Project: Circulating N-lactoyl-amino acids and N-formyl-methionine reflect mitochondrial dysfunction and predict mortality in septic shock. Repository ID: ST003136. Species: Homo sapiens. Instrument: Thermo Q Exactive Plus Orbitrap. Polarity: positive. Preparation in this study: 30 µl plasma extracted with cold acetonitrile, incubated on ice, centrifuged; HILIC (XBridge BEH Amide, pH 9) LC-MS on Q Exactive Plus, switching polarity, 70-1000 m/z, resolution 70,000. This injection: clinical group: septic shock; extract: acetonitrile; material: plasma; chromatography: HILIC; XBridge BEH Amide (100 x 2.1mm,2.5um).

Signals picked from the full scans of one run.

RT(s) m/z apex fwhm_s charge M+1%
87 74.097 5.1e6 5 - -
87 81.034 2.1e6 4 - -
89 375.217 1.1e7 5 1 24
89 832.584 5.6e6 6 1 54
89 792.589 4.5e6 6 1 50
89 363.216 4.0e6 6 1 23
89 357.206 2.2e6 5 1 24
89 818.605 2.0e6 6 1 52
90 810.600 8.2e7 7 1 49
90 806.569 7.3e7 6 1 51
90 808.583 4.2e7 6 1 46
90 834.600 2.1e7 7 1 53
90 794.605 1.0e7 6 1 55
90 766.574 8.9e6 6 1 54
90 768.589 7.0e6 7 1 49
90 89.617 3.9e6 6 - -
90 796.584 3.4e6 7 1 51
90 90.176 1.9e6 7 - -
90 89.728 1.8e6 6 - -
90 89.841 1.7e6 6 - -
91 782.570 2.0e8 7 1 49
91 86.950 1.1e7 6 - -
91 780.554 1.1e7 7 1 42
91 87.062 5.4e6 6 - -
92 172.072 5.8e8 7 1 6
92 128.045 2.5e7 7 1 5
92 756.554 9.4e6 7 1 51
92 173.069 6.5e6 7 1 8
92 84.508 4.9e6 3 - -
92 90.065 3.1e6 6 - -
92 772.584 3.0e6 8 1 48
92 742.574 2.5e6 8 1 47
92 87.174 1.9e6 7 - -
92 86.949 1.7e6 5 - -
94 758.570 2.0e8 8 1 46
94 760.585 1.2e8 9 1 43
94 786.600 4.7e7 8 1 50
94 84.284 1.1e7 8 - -
94 732.554 9.7e6 7 1 45
94 184.073 2.2e6 12 1 8
94 84.282 2.0e6 8 - -
94 746.568 1.8e6 7 1 55
94 768.553 1.8e6 8 1 52
94 744.553 1.7e6 7 1 48
96 195.088 6.2e6 6 1 9
96 734.568 3.5e6 8 1 44
97 188.067 5.7e7 6 1 6
97 703.575 2.4e7 6 1 43
97 426.358 2.1e7 5 1 27
97 701.559 1.9e7 5 1 46
97 403.361 1.9e7 3 1 26
97 400.342 1.0e7 3 1 28
97 114.091 9.2e6 8 1 6
97 729.590 6.8e6 5 1 42
97 424.342 6.7e6 3 1 30
97 675.543 5.9e6 5 1 37
97 377.232 5.0e6 7 1 26
97 398.326 4.4e6 3 1 24
97 811.666 4.1e6 6 1 48
97 689.559 2.5e6 5 1 41
97 774.564 2.2e6 5 1 52
97 785.651 2.0e6 5 1 39
97 359.222 1.7e6 7 1 21
97 776.579 1.7e6 5 1 53
99 381.367 1.9e7 7 1 21
99 365.232 3.9e6 14 1 22
99 372.311 3.0e6 6 1 21
101 370.295 1.5e7 5 1 21
102 568.339 3.9e6 6 1 34
103 524.371 2.3e7 6 1 29
103 544.340 1.4e7 5 1 31
103 368.279 8.2e6 5 1 24
103 546.356 2.1e6 6 1 32
104 522.356 2.8e7 6 1 29
104 344.279 9.7e6 5 1 20
104 510.355 1.8e6 5 1 25
105 496.340 7.4e7 6 1 26
105 520.340 1.9e7 6 1 29
105 526.293 2.2e6 7 1 30
106 342.264 6.6e6 7 1 21
106 518.322 1.7e6 7 1 29
108 502.293 2.2e6 6 1 31
108 494.324 1.8e6 6 1 27
109 426.358 4.0e6 6 1 25
110 181.072 5.9e6 10 1 8
110 403.361 4.7e6 6 1 25
110 701.559 3.8e6 7 1 42
110 400.342 2.5e6 6 1 25
112 381.367 6.4e6 19 1 22
112 100.076 2.2e6 23 1 5
114 338.052 6.2e6 13 1 8
114 213.098 2.4e6 13 1 8
115 245.070 7.0e7 13 1 8
115 370.295 3.5e6 19 1 24
115 129.066 2.2e6 10 1 5
115 126.012 1.6e6 13 1 4
116 297.138 5.3e6 14 1 12
120 300.202 6.9e6 13 1 13
120 239.149 4.9e6 12 1 12
120 195.123 3.3e6 12 1 8
120 283.175 2.8e6 13 1 14
120 256.175 2.0e6 12 1 11
121 344.228 1.1e7 14 1 15
121 388.254 9.2e6 14 1 17
121 432.280 4.7e6 16 1 22
121 476.306 2.7e6 17 1 22
123 118.086 3.2e6 12 1 6
125 185.129 3.6e7 12 1 10
125 170.118 6.0e6 12 1 10
125 126.091 2.7e6 12 1 10
126 524.371 6.6e6 22 - -
126 544.339 4.6e6 23 1 32
126 243.055 3.8e6 39 1 8
132 307.202 3.4e6 18 1 19
132 428.069 2.6e6 22 1 17
132 104.071 1.7e6 10 1 4
133 182.096 2.8e6 13 1 14
136 153.066 8.1e7 16 1 7
136 496.340 3.5e7 24 1 26
136 271.181 2.2e7 13 1 18
136 522.356 8.4e6 23 1 30
136 520.340 7.0e6 23 1 28
136 240.159 4.0e6 19 1 15
136 328.248 2.4e6 25 - -
136 525.375 2.0e6 22 - -
138 424.160 1.1e7 24 - -
141 316.248 1.9e7 25 1 19
141 136.039 5.9e6 11 1 7
141 175.048 3.0e6 10 1 6
141 154.050 2.6e6 12 1 8
141 425.163 2.5e6 23 - -
141 518.322 2.1e6 17 1 29
141 183.113 2.0e6 12 1 11
141 177.066 1.7e6 16 - -
145 314.233 1.4e7 22 1 18
157 121.072 1.1e7 10 1 2
157 257.165 5.0e6 13 1 18
157 182.097 2.3e6 13 1 13
157 86.060 1.9e6 14 1 5
157 150.058 1.7e6 6 - -
159 312.217 1.8e6 22 1 17
163 167.093 3.7e6 13 1 8
168 128.082 3.3e6 10 1 5
169 146.081 9.3e6 11 1 7
170 310.201 1.0e7 19 1 18
171 288.217 1.9e7 18 1 16
171 291.236 1.9e7 18 1 16
171 271.165 2.9e6 15 1 14
175 247.108 3.0e7 23 1 14
175 190.050 4.5e6 16 1 11
175 201.102 2.4e6 24 1 14
175 229.097 1.8e6 24 - -
176 186.051 2.0e6 20 1 7
178 269.090 6.3e6 13 1 14
178 230.096 2.7e6 11 1 10
181 151.062 5.5e6 11 1 6
181 154.061 4.0e6 11 1 7
181 286.103 3.1e6 11 1 12
182 283.104 2.4e6 11 1 12
182 305.086 2.0e6 10 1 10
186 257.149 1.8e6 10 1 14
186 279.132 1.8e6 7 1 11
188 375.261 1.2e7 7 2 43
188 159.028 1.1e7 6 1 6
188 749.515 3.2e6 10 1 43
188 295.066 2.6e6 6 1 12
188 175.002 2.4e6 6 1 5
189 137.046 5.8e7 8 1 6
189 286.201 2.9e7 13 1 16
189 247.144 3.5e6 12 1 17
192 250.105 1.2e7 6 1 9
193 136.048 9.7e6 6 1 4
194 114.060 3.1e6 5 1 16
194 227.116 2.5e6 10 1 10
195 114.062 1.3e7 6 1 4
195 332.243 6.3e6 10 1 19
195 249.107 5.7e6 7 1 7
195 114.080 2.2e6 9 - -
195 100.076 1.8e6 12 1 7
195 114.052 1.7e6 13 - -
196 227.125 3.2e8 9 1 9
196 115.063 1.8e7 12 1 4
196 228.122 7.1e6 9 1 3
197 114.066 1.6e9 12 1 0
197 115.069 7.3e7 12 1 2
197 339.141 2.2e6 10 1 17
199 166.072 5.5e6 5 - -
200 114.062 1.1e7 7 - -
200 114.026 2.8e6 9 - -
200 114.079 2.5e6 6 - -
204 312.130 3.1e6 8 - -
206 260.186 1.9e7 8 1 14
206 247.092 9.6e6 8 1 9
206 115.050 7.4e6 8 1 5
208 257.149 4.7e6 8 1 13
209 271.092 5.3e6 8 1 12
209 116.107 2.1e6 5 1 6
214 181.053 1.7e7 10 1 6
214 163.042 2.8e6 8 1 6
215 240.160 3.3e6 5 1 14
215 295.122 2.3e6 5 1 13
216 227.175 2.1e6 6 1 15
218 245.150 9.0e6 5 1 12
218 100.051 4.4e6 4 1 6
218 338.050 3.0e6 20 - -
218 340.047 2.5e6 22 - -
218 167.092 2.4e6 8 1 6
219 199.083 2.7e6 12 1 7
219 84.044 2.4e6 5 1 12
220 243.134 2.7e7 7 1 12
220 267.170 2.3e7 5 1 15
220 100.051 8.2e6 8 1 3
220 181.072 2.0e6 11 1 9
220 91.054 2.0e6 6 - -
221 265.119 2.3e8 6 1 14
221 130.050 2.5e7 6 1 5
221 248.092 5.5e6 6 1 13
221 711.070 4.9e6 23 1 12
221 332.243 4.4e6 8 1 17
221 129.066 3.8e6 6 - -
221 247.108 3.4e6 6 1 12
221 147.076 2.7e6 6 1 4
221 280.154 2.6e6 8 1 17
221 709.073 2.5e6 20 1 11
222 713.067 6.2e6 22 1 10
222 717.061 2.9e6 17 1 7
222 456.332 1.9e6 6 1 28
222 446.054 1.7e6 19 - -
224 304.212 1.8e7 7 1 16
224 240.102 2.3e6 8 1 16
224 313.085 2.2e6 6 - -
226 130.061 2.5e7 6 1 5
226 169.061 5.9e6 7 1 7
226 182.048 3.1e6 5 - -
227 121.029 3.0e6 6 1 8
227 175.071 2.8e6 7 1 7
227 271.093 2.6e6 7 1 13
228 255.227 4.9e7 7 1 12
229 186.113 3.1e6 8 1 10
229 128.071 2.9e6 7 1 7
231 631.804 1.6e8 6 1 12
231 614.776 4.4e6 6 1 11
231 743.830 3.6e6 5 - -
231 266.139 3.4e6 6 1 13
231 201.033 3.2e6 5 - -
232 672.830 2.1e7 5 1 14
232 246.170 2.0e7 11 1 13
232 70.199 9.2e6 5 - -
232 636.759 7.8e6 6 1 11
232 659.834 2.3e6 5 1 14
233 785.904 5.3e7 6 1 22
234 148.097 1.9e6 6 1 6
235 172.133 1.7e8 7 1 10
235 154.123 1.3e7 8 1 10
237 194.115 4.0e6 7 1 10
238 267.170 2.1e6 7 1 13
239 100.076 1.7e6 5 1 5
240 158.027 2.1e7 6 1 6
240 118.123 2.3e6 5 1 7
241 244.154 5.3e6 6 1 13
243 87.055 2.3e6 7 - -
244 138.055 5.4e7 7 1 7
244 196.108 5.2e6 6 1 10
244 86.096 3.1e6 5 - -
244 249.061 1.7e6 7 1 12
245 205.097 6.1e7 6 1 12
245 188.071 3.9e7 6 1 12
245 175.071 3.7e7 6 1 6
245 227.079 7.4e6 7 1 11
245 243.053 4.4e6 7 1 10
245 118.065 2.4e6 5 1 6
245 560.307 2.3e6 5 1 28
246 259.050 5.8e7 6 1 8
247 166.086 2.9e8 8 1 10
247 120.081 1.3e8 7 1 0
247 121.084 1.1e7 7 1 4
247 103.054 9.9e6 7 1 9
247 149.060 2.9e6 7 1 11
247 281.031 2.6e6 6 1 9
247 131.049 2.5e6 7 - -
249 235.173 4.3e7 6 1 11
249 209.092 2.4e7 6 1 10
249 595.349 2.2e7 7 1 37
249 231.074 9.3e6 6 1 9
249 192.105 7.2e6 6 1 8
249 192.065 4.8e6 6 1 12
249 175.079 4.4e6 6 1 9
249 94.065 2.0e6 7 1 7
250 281.113 3.0e6 5 1 13
250 303.095 2.6e6 5 1 16
250 290.135 1.9e6 12 1 12
251 232.154 3.5e7 7 1 11
251 86.096 3.2e6 6 - -
251 490.286 1.7e6 5 1 23
252 446.259 2.6e6 5 1 18
252 114.066 2.0e6 24 - -
253 246.108 7.6e6 6 - -
253 402.233 4.1e6 6 1 20
255 132.102 3.0e8 7 1 0
255 86.097 8.7e7 6 1 6
255 133.105 2.1e7 7 1 3
255 358.207 5.7e6 5 1 14
255 363.162 1.7e6 5 - -
257 314.181 5.7e6 6 1 12
258 267.059 1.3e7 7 1 9
258 115.087 2.7e6 7 1 5
258 212.103 2.1e6 6 1 9
259 447.212 2.0e6 9 1 25
260 481.132 1.3e7 7 1 21
260 253.128 6.9e6 5 1 10
260 270.155 6.5e6 5 1 11
260 503.114 5.5e6 6 1 21
260 275.110 2.7e6 5 1 10
260 576.106 2.1e6 6 1 24
261 133.061 1.4e7 7 1 4
261 241.070 1.2e7 7 2 21
261 276.181 8.9e6 6 1 13
261 191.114 2.8e6 7 1 7
261 155.043 2.1e6 6 1 4
263 220.118 2.8e6 6 1 9
263 242.100 2.1e6 5 - -
264 202.119 2.8e7 9 1 9
264 246.109 1.9e7 6 1 10
264 209.102 6.1e6 5 1 9
264 231.084 2.9e6 5 - -
264 114.066 2.0e6 17 - -
264 268.090 1.8e6 6 1 10
265 86.096 7.8e7 7 1 0
265 100.076 5.3e6 5 1 5
265 160.097 2.6e6 5 1 9
266 132.102 1.6e8 6 1 0
266 133.105 1.1e7 6 1 3
266 87.100 4.6e6 6 1 4
266 199.064 3.8e6 6 1 7
266 84.081 3.2e6 4 1 9
267 86.097 7.7e7 5 1 0
267 130.086 3.3e7 6 1 7
267 221.045 2.6e6 6 1 7
268 186.113 9.5e6 6 1 9
268 348.104 6.6e6 6 1 11
268 172.097 5.9e6 5 1 8
268 148.097 3.1e6 5 1 6
268 128.071 1.7e6 7 1 6
270 104.107 5.3e7 4 - -
270 204.087 3.9e6 7 1 9
270 192.123 3.7e6 7 1 8
270 222.097 2.6e6 7 1 8
270 295.086 2.6e6 6 1 13
271 244.079 1.9e7 7 1 9
271 86.060 1.1e7 7 1 6
271 260.053 2.8e6 7 1 9
272 168.063 7.2e6 5 - -
272 146.081 7.2e6 5 1 7
272 158.118 4.0e6 6 1 9
272 142.086 3.3e6 6 1 8
272 139.050 2.8e6 5 - -
272 114.055 2.1e6 15 1 7
273 104.107 2.0e8 7 1 0
273 150.058 4.6e7 5 1 5
273 218.139 3.7e7 6 1 11
273 221.158 2.1e7 6 1 10
273 133.032 1.2e7 5 1 5
273 105.110 1.1e7 7 1 2
273 246.095 1.8e6 5 - -
274 503.114 6.2e6 6 1 23
274 374.035 3.1e6 6 - -
277 481.132 1.9e8 7 1 22
277 254.139 6.9e6 5 1 18
277 624.227 4.5e6 5 1 39
277 961.257 3.5e6 5 1 51
277 396.043 3.3e6 7 1 12
278 241.070 2.2e8 7 2 21
278 242.068 1.9e7 7 2 21
278 86.096 1.0e7 13 - -
278 144.095 4.5e6 8 - -
278 598.211 1.8e6 5 - -
279 287.197 3.2e8 6 1 15
279 118.086 2.3e8 8 1 0
279 261.181 1.0e8 6 1 12
279 166.084 1.7e7 5 1 8
279 235.165 9.8e6 6 1 11
279 221.186 4.8e6 8 1 12
279 404.275 3.2e6 5 1 23
280 144.102 1.1e9 8 1 0
280 145.105 8.7e7 8 1 3
280 247.202 4.9e7 7 1 12
280 309.178 1.2e7 7 1 15
280 119.090 1.2e7 7 1 7
280 430.291 4.0e6 6 1 30
280 140.068 3.4e6 9 - -
280 84.081 3.1e6 9 1 7
281 130.086 1.2e7 7 1 7
281 283.163 4.7e6 9 1 13
284 202.155 1.5e7 9 1 10
285 503.114 5.0e6 9 1 27
286 104.107 1.3e8 6 1 0
286 374.035 1.8e6 9 1 14
287 182.081 8.4e7 6 1 10
287 165.055 1.6e7 6 1 10
287 136.076 1.4e7 6 1 8
